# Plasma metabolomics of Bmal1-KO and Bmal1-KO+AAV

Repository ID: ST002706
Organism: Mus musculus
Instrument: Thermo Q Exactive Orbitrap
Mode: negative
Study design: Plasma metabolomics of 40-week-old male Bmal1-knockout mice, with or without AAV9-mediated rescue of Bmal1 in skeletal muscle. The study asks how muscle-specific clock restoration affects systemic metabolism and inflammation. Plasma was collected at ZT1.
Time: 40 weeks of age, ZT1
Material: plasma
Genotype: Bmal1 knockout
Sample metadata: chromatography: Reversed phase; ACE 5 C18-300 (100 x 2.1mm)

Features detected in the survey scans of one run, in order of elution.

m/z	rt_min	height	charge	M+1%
455.068	7.78	1.4e5	-	-
206.407	7.78	1.2e5	-	-
115.003	7.78	1.1e5	-	-
284.125	7.78	4.0e5	1	15
497.139	7.78	2.5e5	1	27
202.778	7.78	1.7e5	-	-
383.145	7.78	1.4e5	-	-
491.124	7.78	1.1e5	-	-
165.019	7.79	1.2e5	-	-
189.077	7.79	1.1e5	-	-
129.997	7.79	3.9e5	-	-
261.041	7.79	6.1e5	1	13
373.077	7.79	4.9e5	1	17
333.118	7.79	1.1e5	-	-
179.038	7.80	7.6e5	1	9
157.050	7.80	6.0e5	-	-
276.017	7.80	5.4e5	1	12
275.023	7.80	5.1e5	-	-
113.061	7.80	4.6e5	1	8
117.019	7.80	3.7e5	-	-
218.997	7.80	3.1e5	-	-
152.035	7.80	2.5e5	1	8
161.082	7.80	2.1e5	-	-
393.080	7.80	2.1e5	1	22
410.021	7.80	1.7e5	-	-
501.163	7.80	1.1e5	-	-
213.077	7.80	7.1e5	1	13
196.025	7.80	6.5e5	1	11
324.072	7.80	5.0e5	1	16
136.040	7.80	1.2e5	-	-
117.056	7.80	1.1e5	-	-
312.072	7.80	7.1e5	1	15
215.092	7.80	1.7e5	-	-
287.044	7.81	1.7e5	1	9
333.041	7.81	1.6e5	1	18
175.025	7.81	1.5e5	-	-
167.035	7.81	1.1e5	-	-
339.057	7.81	3.5e5	1	17
288.060	7.81	1.2e5	-	-
372.093	7.82	5.6e5	1	17
285.061	7.82	5.4e5	1	13
237.051	7.82	3.8e5	1	11
146.938	7.83	3.2e5	-	-
102.956	7.83	2.6e5	-	-
201.038	7.83	1.2e5	-	-
128.960	7.83	1.1e5	-	-
337.054	7.84	7.2e5	1	14
369.082	7.84	2.6e5	1	17
256.022	7.85	2.6e5	-	-
144.045	7.85	4.2e5	-	-
203.002	7.86	6.7e5	1	9
171.066	7.86	2.3e5	1	9
262.127	7.86	2.1e5	1	16
259.108	7.86	1.4e5	-	-
200.986	7.87	1.7e5	1	8
270.007	7.87	1.4e5	1	11
175.097	7.87	1.1e5	-	-
138.056	7.88	3.2e5	1	8
222.078	7.88	1.5e5	1	11
307.093	7.88	2.0e5	1	17
403.197	7.89	4.5e5	1	21
125.024	7.91	7.2e5	1	6
237.001	7.91	2.8e5	1	11
408.090	7.91	1.3e5	1	19
128.035	7.91	1.2e5	-	-
258.982	7.91	1.1e5	-	-
315.096	7.92	4.4e5	1	16
245.139	7.92	1.1e5	1	10
224.999	7.92	1.1e5	-	-
180.973	7.92	3.3e5	-	-
172.098	7.92	1.3e5	1	8
387.166	7.94	1.2e5	1	22
305.033	7.94	6.3e5	1	13
341.087	7.94	1.1e5	1	11
326.088	7.95	1.9e5	1	15
241.119	7.95	2.4e5	1	13
248.960	7.95	2.1e5	-	-
252.087	7.96	5.7e5	1	14
261.007	7.96	2.2e5	-	-
242.943	7.96	1.3e5	-	-
290.016	7.96	1.2e5	1	14
179.038	7.96	3.3e5	1	8
326.979	7.97	1.1e5	-	-
433.113	7.98	3.7e5	1	25
399.093	7.98	1.5e5	1	19
356.098	7.99	2.2e5	1	18
216.049	7.99	2.0e5	1	7
85.065	7.99	1.7e5	1	10
371.098	7.99	1.3e5	1	17
285.132	7.99	7.0e5	1	14
267.046	7.99	3.8e5	1	10
189.030	7.99	2.4e5	1	7
311.135	8.00	1.7e5	1	14
206.046	8.00	1.6e5	-	-
243.085	8.00	3.1e5	1	11
211.061	8.00	1.8e5	1	11
251.067	8.01	7.3e5	1	11
180.030	8.01	3.4e5	1	11
207.077	8.01	1.6e5	1	11
201.077	8.01	1.4e5	-	-
